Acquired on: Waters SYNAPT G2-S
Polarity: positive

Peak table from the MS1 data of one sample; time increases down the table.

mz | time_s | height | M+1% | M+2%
398.241 | 730 | 2.8e2 | - | -
637.246 | 730 | 2.7e2 | - | -
257.100 | 730 | 2.4e2 | - | -
120.081 | 730 | 2.4e2 | - | -
136.049 | 730 | 2.3e2 | - | -
149.072 | 730 | 1.9e2 | - | -
230.246 | 733 | 6.5e2 | - | -
161.107 | 733 | 4.6e2 | - | -
333.149 | 733 | 4.2e2 | - | -
376.217 | 733 | 3.9e2 | - | -
194.129 | 733 | 3.2e2 | - | -
163.087 | 733 | 2.0e2 | - | -
202.135 | 733 | 2.0e2 | - | -
724.785 | 738 | 2.6e2 | - | -
377.176 | 738 | 2.2e2 | - | -
104.071 | 738 | 2.0e2 | - | -
349.125 | 738 | 2.0e2 | - | -
289.068 | 741 | 7.0e2 | - | -
153.114 | 741 | 4.1e2 | - | -
245.137 | 741 | 4.0e2 | - | -
533.219 | 741 | 3.1e2 | - | -
164.144 | 741 | 2.5e2 | - | -
103.076 | 745 | 4.3e2 | - | -
128.144 | 745 | 2.8e2 | - | -
509.196 | 745 | 2.7e2 | - | -
200.862 | 745 | 2.7e2 | - | -
352.897 | 745 | 2.6e2 | - | -
395.240 | 745 | 2.4e2 | - | -
536.789 | 745 | 2.0e2 | - | -
305.098 | 745 | 1.9e2 | - | -
201.113 | 750 | 3.6e2 | - | -
174.103 | 750 | 3.5e2 | - | -
430.387 | 750 | 3.2e2 | - | -
247.168 | 750 | 2.4e2 | - | -
628.792 | 750 | 2.0e2 | - | -
824.714 | 753 | 4.1e2 | - | -
218.106 | 753 | 3.4e2 | - | -
494.813 | 753 | 3.1e2 | - | -
468.803 | 753 | 2.8e2 | - | -
313.163 | 753 | 2.7e2 | - | -
362.150 | 753 | 2.6e2 | - | -
158.154 | 753 | 2.1e2 | - | -
313.235 | 753 | 2.0e2 | - | -
301.165 | 758 | 5.0e2 | - | -
174.083 | 758 | 4.6e2 | - | -
204.125 | 758 | 4.1e2 | - | -
230.147 | 758 | 4.0e2 | - | -
157.084 | 758 | 3.7e2 | - | -
152.082 | 758 | 3.3e2 | - | -
266.842 | 758 | 3.2e2 | - | -
182.190 | 758 | 3.2e2 | - | -
274.098 | 758 | 3.1e2 | - | -
181.115 | 758 | 2.8e2 | - | -
593.221 | 758 | 2.5e2 | - | -
329.192 | 758 | 2.4e2 | - | -
261.073 | 758 | 2.2e2 | - | -
550.626 | 758 | 2.2e2 | - | -
414.215 | 758 | 2.2e2 | - | -
334.097 | 758 | 2.0e2 | - | -
125.108 | 761 | 1.9e3 | - | -
137.108 | 761 | 1.1e3 | - | -
111.092 | 761 | 1.0e3 | - | -
304.302 | 761 | 3.2e2 | - | -
234.892 | 761 | 3.2e2 | - | -
504.844 | 761 | 2.9e2 | - | -
152.107 | 761 | 2.7e2 | - | -
329.207 | 761 | 2.4e2 | - | -
389.096 | 761 | 2.4e2 | - | -
327.381 | 761 | 1.7e2 | - | -
385.291 | 761 | 1.6e2 | - | -
273.167 | 766 | 1.8e3 | - | -
373.121 | 766 | 4.4e2 | - | -
231.121 | 766 | 4.2e2 | - | -
762.568 | 766 | 3.8e2 | - | -
138.092 | 766 | 3.6e2 | - | -
333.334 | 766 | 3.6e2 | - | -
166.133 | 766 | 3.4e2 | - | -
255.977 | 766 | 3.2e2 | - | -
203.129 | 766 | 3.0e2 | - | -
178.108 | 766 | 2.4e2 | - | -
398.242 | 766 | 2.2e2 | - | -
333.094 | 769 | 1.2e3 | - | -
802.794 | 769 | 3.2e2 | - | -
292.071 | 769 | 2.8e2 | - | -
368.423 | 769 | 2.4e2 | - | -
808.752 | 769 | 2.1e2 | - | -
178.096 | 769 | 2.1e2 | - | -
189.052 | 769 | 2.1e2 | - | -
205.144 | 769 | 2.0e2 | - | -
138.103 | 773 | 1.1e3 | - | -
354.284 | 773 | 7.3e2 | - | -
139.098 | 773 | 6.1e2 | - | -
761.570 | 773 | 4.6e2 | - | -
356.190 | 773 | 4.4e2 | - | -
166.109 | 773 | 4.3e2 | - | -
698.775 | 773 | 4.2e2 | - | -
302.078 | 773 | 3.2e2 | - | -
132.081 | 773 | 3.1e2 | - | -
229.156 | 773 | 3.1e2 | - | -
488.268 | 773 | 2.4e2 | - | -
155.119 | 773 | 2.4e2 | - | -
381.109 | 777 | 6.8e2 | - | -
258.279 | 777 | 4.0e2 | - | -
444.243 | 777 | 3.3e2 | - | -
817.664 | 777 | 2.3e2 | - | -
366.138 | 777 | 2.3e2 | - | -
133.087 | 777 | 1.9e2 | - | -
177.140 | 777 | 1.9e2 | - | -
152.119 | 781 | 8.2e2 | - | -
230.248 | 781 | 6.6e2 | - | -
315.180 | 781 | 5.6e2 | - | -
347.130 | 781 | 4.3e2 | - | -
150.977 | 781 | 3.3e2 | - | -
262.180 | 781 | 2.9e2 | - | -
141.103 | 781 | 2.5e2 | - | -
190.133 | 786 | 4.6e2 | - | -
216.125 | 786 | 3.6e2 | - | -
162.113 | 786 | 3.2e2 | - | -
209.140 | 786 | 3.1e2 | - | -
221.163 | 786 | 2.9e2 | - | -
179.064 | 789 | 1.4e3 | - | -
257.136 | 789 | 1.0e3 | - | -
109.076 | 789 | 8.6e2 | - | -
107.061 | 789 | 8.2e2 | - | -
191.129 | 789 | 5.1e2 | - | -
168.114 | 789 | 4.7e2 | - | -
188.119 | 789 | 3.8e2 | - | -
414.269 | 789 | 3.2e2 | - | -
166.951 | 789 | 3.1e2 | - | -
150.092 | 789 | 3.1e2 | - | -
182.128 | 789 | 2.7e2 | - | -
105.954 | 794 | 3.1e3 | - | -
247.166 | 794 | 2.6e3 | - | -
146.981 | 794 | 2.0e3 | - | -
375.213 | 794 | 1.9e3 | - | -
189.114 | 794 | 1.0e3 | - | -
164.128 | 794 | 9.7e2 | - | -
271.187 | 794 | 9.1e2 | - | -
177.114 | 794 | 9.0e2 | - | -
405.172 | 794 | 8.2e2 | - | -
290.074 | 794 | 7.7e2 | - | -
646.756 | 794 | 6.7e2 | - | -
146.154 | 794 | 6.1e2 | - | -
271.152 | 794 | 5.8e2 | - | -
178.123 | 794 | 4.9e2 | - | -
255.120 | 794 | 4.8e2 | - | -
206.140 | 794 | 4.7e2 | - | -
292.073 | 794 | 4.5e2 | - | -
180.113 | 794 | 4.5e2 | - | -
207.124 | 794 | 4.4e2 | - | -
457.269 | 794 | 4.1e2 | - | -
275.888 | 794 | 3.9e2 | - | -
606.783 | 794 | 3.5e2 | - | -
179.118 | 794 | 3.2e2 | - | -
123.941 | 794 | 2.9e2 | - | -
192.123 | 794 | 2.7e2 | - | -
194.118 | 797 | 2.9e3 | - | -
546.820 | 797 | 2.2e3 | - | -
326.886 | 797 | 2.1e3 | - | -
494.807 | 797 | 2.0e3 | - | -
100.112 | 797 | 1.6e3 | - | -
213.111 | 797 | 1.5e3 | - | -
426.820 | 797 | 1.3e3 | - | -
244.923 | 797 | 1.0e3 | - | -
464.860 | 797 | 1.0e3 | - | -
110.072 | 797 | 9.8e2 | - | -
206.885 | 797 | 9.7e2 | - | -
782.725 | 797 | 8.6e2 | - | -
714.739 | 797 | 7.5e2 | - | -
130.159 | 797 | 7.1e2 | - | -
139.915 | 797 | 6.8e2 | - | -
479.849 | 797 | 5.8e2 | - | -
846.699 | 797 | 5.6e2 | - | -
683.805 | 797 | 5.2e2 | - | -
400.819 | 797 | 5.2e2 | - | -
798.700 | 797 | 4.9e2 | - | -
402.817 | 797 | 4.7e2 | - | -
227.125 | 797 | 4.4e2 | - | -
134.096 | 797 | 3.2e2 | - | -
631.112 | 797 | 2.5e2 | - | -
121.041 | 801 | 7.4e2 | - | -
130.065 | 801 | 5.5e2 | - | -
109.969 | 809 | 2.7e3 | - | -
108.962 | 809 | 2.7e3 | - | -
122.964 | 809 | 2.6e3 | - | -
230.890 | 809 | 2.3e3 | - | -
133.064 | 809 | 1.6e3 | - | -
154.966 | 809 | 1.3e3 | - | -
136.931 | 809 | 9.5e2 | - | -
132.955 | 809 | 5.6e2 | - | -
213.888 | 814 | 2.0e3 | - | -
156.890 | 814 | 1.8e3 | - | -
111.969 | 814 | 1.5e3 | - | -
258.862 | 817 | 8.6e2 | - | -
193.930 | 817 | 6.0e2 | - | -
290.858 | 817 | 5.0e2 | - | -
229.859 | 817 | 4.4e2 | - | -
247.892 | 822 | 1.2e3 | - | -
192.922 | 822 | 1.0e3 | - | -
201.955 | 822 | 8.0e2 | - | -
